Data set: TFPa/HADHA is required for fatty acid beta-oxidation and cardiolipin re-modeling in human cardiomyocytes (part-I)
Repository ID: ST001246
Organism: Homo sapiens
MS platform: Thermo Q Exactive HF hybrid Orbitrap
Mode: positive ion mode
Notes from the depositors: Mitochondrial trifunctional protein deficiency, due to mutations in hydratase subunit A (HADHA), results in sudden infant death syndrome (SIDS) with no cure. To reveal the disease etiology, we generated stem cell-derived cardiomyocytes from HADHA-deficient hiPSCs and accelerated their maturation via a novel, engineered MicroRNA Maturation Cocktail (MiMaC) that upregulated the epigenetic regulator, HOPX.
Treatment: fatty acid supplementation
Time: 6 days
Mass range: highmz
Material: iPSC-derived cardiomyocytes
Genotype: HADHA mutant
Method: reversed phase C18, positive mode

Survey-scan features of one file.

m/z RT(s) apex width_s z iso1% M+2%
1562.5902 305 8.1e4 4 - - -
1921.8451 305 7.3e4 4 2 194 -
1914.3329 305 7.3e4 3 - - -
1973.3306 305 5.4e4 4 1 162 -
1915.8603 305 5.2e4 2 - - -
1504.0336 305 3.1e5 4 - - -
1464.0387 305 3.0e5 4 1 90 47
1572.6132 305 3.0e5 3 1 84 -
1565.1117 305 3.0e5 4 - - -
1563.5864 305 3.0e5 4 2 157 -
1594.0757 305 2.9e5 4 1 125 -
1529.0576 305 2.2e5 2 - - -
1955.3639 305 2.1e5 4 1 105 -
1562.1256 305 1.9e5 3 - - -
1477.1440 305 1.9e5 5 - - -
1945.8552 305 1.9e5 4 2 133 -
1574.5834 305 1.7e5 4 1 83 79
1931.3556 305 1.7e5 4 1 57 -
1958.8562 305 1.7e5 4 - - -
1949.3679 305 1.7e5 2 - - -
1944.3661 305 1.6e5 4 1 97 -
1966.8707 305 1.6e5 3 1 74 -
1550.3705 305 1.6e5 2 1 96 -
1926.3508 305 1.4e5 4 - - -
1968.3676 305 1.3e5 3 - - -
1953.8772 305 1.3e5 2 1 129 -
1928.3519 305 1.3e5 4 - - -
1970.8589 305 1.3e5 5 2 122 -
1682.1336 305 1.3e5 5 - - -
1952.3646 305 1.2e5 3 - - -
1640.1053 305 1.2e5 7 - - -
1965.3822 305 1.0e5 3 1 151 -
1538.5739 305 9.8e4 3 1 112 -
1919.3450 305 9.6e4 4 1 99 -
1910.3457 305 7.9e4 3 1 82 -
1985.8383 305 7.7e4 4 - - -
1529.5653 305 7.0e4 3 - - -
1579.5718 305 6.7e4 6 1 133 -
1307.8153 305 6.5e4 3 1 84 -
1644.1882 305 6.2e4 4 - - -
1533.3689 305 5.9e4 2 - - -
1995.8414 305 5.6e4 3 1 130 -
1570.2796 305 5.5e4 2 - - -
1585.6001 306 2.0e5 3 - - -
1963.8607 306 1.8e5 4 - - -
1494.0800 306 1.7e5 3 1 67 -
1976.8764 306 1.7e5 4 - - -
1944.8855 306 1.5e5 2 - - -
1582.6168 306 1.2e5 2 - - -
1432.0383 306 1.2e5 3 1 89 -
1569.6024 306 1.1e5 2 - - -
1941.3501 306 1.1e5 7 - - -
1567.5770 306 1.0e5 5 - - -
1547.5923 306 9.8e4 2 - - -
1997.3448 306 9.7e4 3 - - -
1981.8465 306 9.5e4 5 - - -
1521.0991 306 9.3e4 7 - - -
1462.0788 306 8.1e4 3 - - -
1924.8384 306 7.9e4 7 - - -
1991.8656 306 8.9e4 4 - - -
1611.5729 306 8.4e4 2 1 67 -
1600.5807 306 8.2e4 3 - - -
1985.3522 306 8.1e4 9 - - -
1625.5860 306 7.3e4 6 - - -
1983.8536 306 7.1e4 8 - - -
1609.5892 306 7.0e4 2 - - -
1980.3717 306 7.0e4 3 - - -
1497.0529 306 2.2e5 3 - - -
1626.0641 306 1.4e5 3 - - -
1994.8668 306 7.2e4 7 - - -
1602.5832 306 6.9e4 2 1 98 80
1202.3543 306 5.9e4 2 2 116 -
1718.1250 306 3.4e4 2 - - -
1620.0973 307 2.8e5 3 1 101 -
1603.0805 307 2.7e5 3 1 118 -
1538.1467 307 2.7e5 4 - - -
1637.1020 307 2.0e5 6 1 81 -
1587.0717 307 1.9e5 4 - - -
1589.5932 307 9.9e4 5 - - -
1607.5930 307 8.9e4 5 - - -
1598.5954 307 8.2e4 3 - - -
1993.3595 307 7.9e4 6 1 115 -
1633.5930 307 7.4e4 2 - - -
1660.0795 307 7.0e4 3 - - -
1238.8090 307 6.2e4 4 - - -
1605.6103 307 4.3e4 2 - - -
1859.2677 307 3.8e4 3 1 135 -
1530.0535 307 3.0e5 5 1 95 -
1703.1333 307 2.3e5 3 1 118 70
1231.7604 307 1.9e5 4 1 82 30
1642.0929 307 1.5e5 4 1 88 93
1681.1397 307 1.0e5 2 - - -
1962.3654 307 8.8e4 8 - - -
1622.5887 307 7.9e4 4 1 81 -
1661.1055 307 7.1e4 7 - - -
1998.3415 307 7.0e4 7 - - -
1996.3739 307 5.9e4 4 - - -
1228.3337 307 5.4e4 3 - - -
1726.1122 307 5.1e4 3 1 133 -
1224.3278 307 4.9e4 4 - - -
1671.1203 307 4.2e4 5 - - -
1458.0554 308 1.2e5 3 1 103 -
1595.5894 308 6.6e4 5 - - -
1635.5911 308 6.5e4 7 2 176 -
1490.0551 308 3.1e5 3 1 94 52
1650.0888 308 2.1e5 5 1 96 -
1591.1264 308 1.8e5 3 - - -
1672.0701 308 1.1e5 4 - - -
1615.5884 308 8.2e4 5 - - -
1866.2624 308 7.5e4 4 1 98 57
1610.5854 308 6.7e4 4 2 290 -
1731.1504 308 6.2e4 3 - - -
1593.5729 308 5.2e4 5 - - -
1645.5984 308 4.5e4 7 - - -
1440.0390 308 4.1e4 2 - - -
1610.0762 309 1.6e5 5 1 117 -
1646.1321 309 1.4e5 5 - - -
1729.1484 309 1.4e5 3 - - -
1257.7860 309 1.3e5 5 1 69 -
1615.0927 309 1.1e5 3 - - -
1658.1389 309 1.1e5 4 - - -
1985.8697 309 9.3e4 6 - - -
1992.8562 309 7.9e4 4 - - -
1600.6012 309 7.9e4 4 1 67 -
1591.5825 309 7.8e4 4 - - -
1636.5940 309 7.6e4 5 - - -
1647.5978 309 7.2e4 5 1 71 -
1649.1418 309 7.2e4 6 - - -
1670.1145 309 6.8e4 6 - - -
1668.1113 309 6.8e4 5 - - -
1606.5827 309 6.6e4 3 - - -
1629.5828 309 6.3e4 5 1 71 -
1217.7895 309 5.0e4 3 1 100 -
1480.0537 309 4.9e4 4 - - -
1685.1005 309 4.9e4 2 - - -
1957.3464 309 4.6e4 4 - - -
1504.0563 309 4.5e4 3 - - -
1650.5910 309 4.4e4 3 - - -
1230.3074 309 4.3e4 3 - - -
1578.0825 309 2.9e5 2 - - -
1962.8708 309 7.6e4 4 - - -
1978.3681 309 7.4e4 2 - - -
1973.3706 309 7.2e4 3 - - -
1626.5887 309 6.8e4 6 - - -
1619.5872 309 6.5e4 5 - - -
1988.8704 309 6.3e4 4 - - -
1668.5927 309 4.8e4 5 - - -
1653.5820 309 4.0e4 3 - - -
1240.8247 309 3.6e4 3 - - -
1672.5894 309 3.3e4 4 - - -
1601.0421 309 1.4e5 3 - - -
1986.3469 309 7.0e4 8 1 84 -
1621.5958 309 6.7e4 6 1 115 -
1975.8767 309 6.4e4 4 - - -
1950.8582 309 5.5e4 2 - - -
1604.5972 309 5.3e4 6 - - -
1557.6100 309 4.3e4 3 - - -
1965.3575 309 3.9e4 2 - - -
1216.3028 309 3.9e4 3 - - -
1608.5995 310 8.6e4 5 - - -
1971.3765 310 8.0e4 2 - - -
1578.6059 310 7.7e4 3 1 90 -
1568.5963 310 7.0e4 3 - - -
1993.8659 310 5.9e4 7 - - -
1991.3515 310 5.7e4 3 1 116 -
1959.8637 310 4.8e4 5 - - -
1207.8689 310 4.4e4 3 - - -
1217.3213 310 3.8e4 3 - - -
1649.0482 310 3.7e4 5 - - -
1223.8094 310 3.6e4 3 - - -
1506.0524 310 2.3e5 3 1 95 -
1501.1319 310 1.7e5 2 - - -
1596.0929 310 1.5e5 2 1 102 -
1570.0757 310 1.5e5 2 1 119 -
1610.1790 310 1.3e5 3 1 87 -
1546.1222 310 1.1e5 2 1 80 -
1467.0590 310 7.4e4 6 1 50 -
1592.5831 310 7.1e4 5 - - -
1982.3677 310 6.9e4 4 - - -
1614.5943 310 6.4e4 4 - - -
1948.8606 310 6.4e4 2 - - -
1596.5831 310 6.0e4 4 2 261 -
1203.8643 310 5.7e4 3 - - -
1989.8764 310 5.6e4 6 1 121 -
1997.3761 310 5.2e4 2 2 179 -
1646.5960 310 4.9e4 5 - - -
1649.5857 310 4.8e4 4 - - -
1228.8250 310 4.4e4 5 - - -
1571.6204 310 4.3e4 2 - - -
1656.5924 310 3.9e4 4 1 143 -
1941.3619 310 3.9e4 3 2 148 -
1583.1522 310 3.3e5 3 - - -
1544.1403 310 3.0e5 4 - - -
1572.0873 310 2.2e5 3 - - -
1539.0629 310 1.9e5 3 1 120 -
1616.1492 310 1.8e5 4 1 107 68
1565.0788 310 1.8e5 4 - - -
1279.7848 310 1.5e5 3 1 73 -
1600.0442 310 1.3e5 2 - - -
1590.5883 310 1.0e5 4 - - -
1573.6057 310 9.9e4 3 1 63 -
1961.8866 310 9.6e4 2 - - -
1620.5927 310 9.2e4 6 - - -
1674.0711 310 8.9e4 4 1 120 -
1974.3814 310 8.6e4 2 1 76 -
1599.5937 310 8.0e4 7 - - -
1603.5955 310 8.0e4 2 - - -
1669.1223 310 7.9e4 5 - - -
1624.0472 310 7.8e4 1 1 123 -
1565.6164 310 7.7e4 2 1 66 -
1605.5889 310 7.4e4 3 - - -
1986.8693 310 7.3e4 4 - - -
1585.6074 310 7.2e4 2 - - -
1553.6027 310 6.8e4 3 - - -
1594.5761 310 6.8e4 4 - - -
1999.3616 310 6.7e4 2 - - -
1983.8867 310 6.7e4 4 - - -
1625.6067 310 6.5e4 2 - - -
1694.0467 310 6.4e4 2 - - -
1963.8812 310 6.1e4 4 - - -
1634.5902 310 6.1e4 4 - - -
1631.5944 310 6.1e4 2 1 91 -
1938.8814 310 6.0e4 4 - - -
1616.5884 310 5.8e4 5 1 118 -
1556.5932 310 5.8e4 2 - - -
1637.6032 310 5.7e4 4 1 118 93
1958.8839 310 5.7e4 3 - - -
1952.8732 310 5.6e4 2 - - -
1597.6146 310 5.6e4 3 - - -
1644.5983 310 5.0e4 2 - - -
1969.3674 310 4.9e4 2 - - -
1664.5857 310 4.8e4 3 - - -
1460.1198 310 4.7e4 2 1 88 -
1215.8609 310 4.4e4 2 - - -
1246.3372 310 4.2e4 5 - - -
1232.3167 310 3.6e4 2 1 79 -
1628.6029 311 7.1e4 5 1 87 -
1651.6011 311 6.6e4 3 1 86 -
1661.5807 311 3.8e4 5 - - -
1699.0530 311 5.8e4 2 1 115 -
1242.8181 311 4.1e4 4 - - -
1671.5925 311 3.5e4 2 - - -
1654.1080 311 2.4e5 3 - - -
1701.0961 311 9.8e4 3 1 132 -
1663.1162 312 3.4e5 2 1 117 76
1485.1400 312 3.1e5 2 1 142 -
1686.0933 312 1.3e5 2 1 55 -
1612.1941 312 1.0e5 6 1 116 -
1747.0901 312 9.8e4 2 1 110 103
1717.1216 312 9.4e4 3 1 94 64
1283.7956 312 8.7e4 4 1 106 -
1461.1456 312 8.3e4 2 - - -
1743.1385 312 8.2e4 3 1 116 52
1690.1171 312 7.0e4 4 1 106 -
1711.1015 312 6.3e4 2 1 118 -
1773.1006 312 5.5e4 2 - - -
1771.0821 312 5.5e4 2 - - -
1715.1245 312 4.4e4 2 - - -
1769.0733 312 4.3e4 2 - - -
1709.6098 312 4.0e4 2 - - -
1693.1173 312 3.7e4 3 - - -
1687.6169 312 3.4e4 2 2 198 -
1261.8142 312 3.4e5 4 1 86 39
1677.0978 312 3.1e5 3 1 90 -
1822.1103 312 3.0e5 3 1 110 67
1725.1100 312 2.6e5 3 1 124 -
1731.1551 312 2.0e5 3 1 33 -
1721.1573 312 1.9e5 4 1 105 -
1806.1752 312 1.9e5 4 - - -
1695.1377 312 1.7e5 5 - - -
1826.1445 312 1.5e5 3 1 105 64
1844.1015 312 1.4e5 2 1 92 51
1660.1686 312 1.3e5 2 - - -
1697.1455 312 1.1e5 4 1 65 -
1627.1713 312 7.5e4 3 - - -
1672.1063 312 5.8e4 2 - - -
1713.6022 312 5.1e4 2 - - -
1821.1984 312 4.8e4 2 - - -
1691.6182 312 4.3e4 3 - - -
1730.1497 314 2.9e5 4 - - -
1549.2001 314 2.3e5 2 - - -
1655.2184 314 2.0e5 2 1 42 -
1551.1187 314 1.5e5 3 - - -
1662.1139 314 1.1e5 3 - - -
1405.1117 314 9.5e4 2 1 102 -
1668.1709 314 7.8e4 2 - - -
1610.1587 314 6.9e4 2 - - -
1557.1740 314 3.3e5 4 - - -
1585.1370 314 2.4e5 7 - - -
1483.0804 314 2.3e5 2 - - -
1696.1421 314 1.9e5 4 - - -
1615.2084 314 1.6e5 3 - - -
1670.2142 314 1.4e5 4 1 113 -
1460.1439 314 1.1e5 3 - - -
1571.6279 314 7.5e4 2 - - -
1614.2103 315 7.5e4 4 - - -
1630.2124 315 2.6e5 6 1 100 -
1442.0925 315 2.6e5 4 1 111 -
1398.0275 315 2.4e5 3 1 82 35
1480.1206 315 2.2e5 3 - - -
1477.6056 315 2.1e5 3 - - -
1647.2079 315 2.0e5 8 - - -
1474.5760 316 2.3e5 4 - - -
1440.0428 316 1.7e5 3 - - -
1865.3334 316 1.3e5 4 - - -
1854.8548 316 1.6e5 3 - - -
1885.8820 316 1.4e5 3 - - -
1856.3498 317 1.6e5 3 - - -
1584.1291 318 2.7e5 7 - - -
1624.1404 318 2.4e5 5 - - -
1866.3477 318 1.7e5 3 - - -
1845.3301 318 1.4e5 3 - - -
1868.8510 318 2.4e5 4 1 176 -
1869.3611 318 2.2e5 4 2 195 -
1582.1088 318 2.1e5 4 - - -
1525.0706 318 2.0e5 3 - - -
1882.3640 318 1.9e5 3 - - -
1877.8445 318 9.4e4 3 2 273 -
1862.8766 319 3.2e5 3 1 84 -
1425.0479 319 2.7e5 5 - - -
1873.8528 319 2.4e5 3 2 120 -
1881.8603 319 3.1e5 2 - - -
1889.3484 319 3.0e5 3 1 81 -
1487.6081 319 3.0e5 2 - - -
1646.2049 319 2.6e5 2 - - -
1887.3747 319 1.3e5 6 2 126 -
1408.0694 319 9.4e4 4 - - -
1884.3713 320 2.7e5 3 - - -
1424.0420 320 2.3e5 3 - - -
1905.3859 321 2.3e5 2 - - -
1884.8695 321 2.2e5 2 - - -
1904.8872 321 2.1e5 3 - - -
1909.3956 321 3.4e5 3 - - -
1917.4021 321 3.4e5 4 - - -
1650.1597 321 2.6e5 3 - - -
1476.0828 323 3.4e5 7 - - -
1651.1651 323 2.1e5 11 - - -
1652.1679 325 1.8e5 7 - - -
1935.4150 326 3.4e5 5 1 99 59
1942.4365 326 3.0e5 4 2 204 -
1946.9312 326 2.9e5 5 - - -
1949.9244 326 2.8e5 6 - - -
1945.4129 326 2.4e5 4 1 157 -
1953.9180 327 2.6e5 6 - - -
1962.9252 327 2.3e5 6 - - -
1937.9349 327 2.3e5 3 - - -
1981.4351 327 2.1e5 5 2 131 -
1972.9244 327 2.1e5 5 - - -
1615.1679 328 3.5e5 3 - - -
1492.0771 328 3.2e5 3 1 119 -
1949.4186 328 3.2e5 9 - - -
1968.4397 328 3.0e5 3 2 140 -
1213.8755 328 2.5e5 3 - - -
1966.9352 328 2.3e5 5 - - -
1673.2180 328 2.3e5 2 - - -
1979.9363 328 2.3e5 3 - - -
1493.1929 328 2.0e5 6 - - -
1597.6579 328 1.9e5 3 - - -
1976.9188 328 1.9e5 5 - - -
1606.6753 328 8.0e4 3 - - -
1570.6659 328 2.3e5 3 - - -
1202.8866 329 3.4e5 3 - - -
1961.9234 329 3.0e5 6 - - -
1961.4301 329 3.0e5 4 - - -
1201.3783 329 2.7e5 7 1 94 -
1594.6605 329 2.5e5 2 1 155 -
1963.4092 329 2.4e5 5 1 108 -
1963.9458 329 2.2e5 3 - - -
1598.6296 329 2.2e5 3 1 73 -
1947.9072 329 1.8e5 5 2 132 -
1577.6325 329 1.8e5 6 - - -
1951.4033 329 1.8e5 8 2 124 -
1982.4157 329 1.7e5 6 1 193 -
1987.4338 329 1.7e5 3 - - -
1581.6620 329 1.7e5 3 1 143 -
1588.6380 329 1.5e5 6 - - -
1644.1870 329 1.4e5 4 - - -
1610.6411 329 1.3e5 2 - - -
1996.4280 329 1.3e5 3 - - -
1518.1920 329 9.9e4 3 - - -
1980.9099 329 1.8e5 4 - - -
1973.9118 329 1.8e5 5 - - -
1612.6403 329 1.1e5 3 - - -
1965.4329 330 1.9e5 6 1 70 -
1650.2298 330 1.7e5 4 - - -
1983.9066 330 1.3e5 3 - - -
1563.6328 330 1.3e5 4 - - -
1994.4108 330 1.2e5 4 - - -
1942.3980 330 1.0e5 3 - - -
1635.1384 330 8.4e4 5 - - -
1443.0509 330 5.2e4 3 - - -
1545.1046 330 3.2e5 3 - - -
1585.6554 330 2.9e5 6 1 70 -
1952.9082 330 2.2e5 3 1 62 72
1950.4161 330 2.2e5 5 - - -
1572.6426 330 2.0e5 5 1 105 82
1973.4168 330 2.0e5 4 1 95 -
1482.0667 330 1.9e5 4 1 85 -
1320.0790 330 1.8e5 3 1 78 -
1964.3961 330 1.5e5 4 - - -
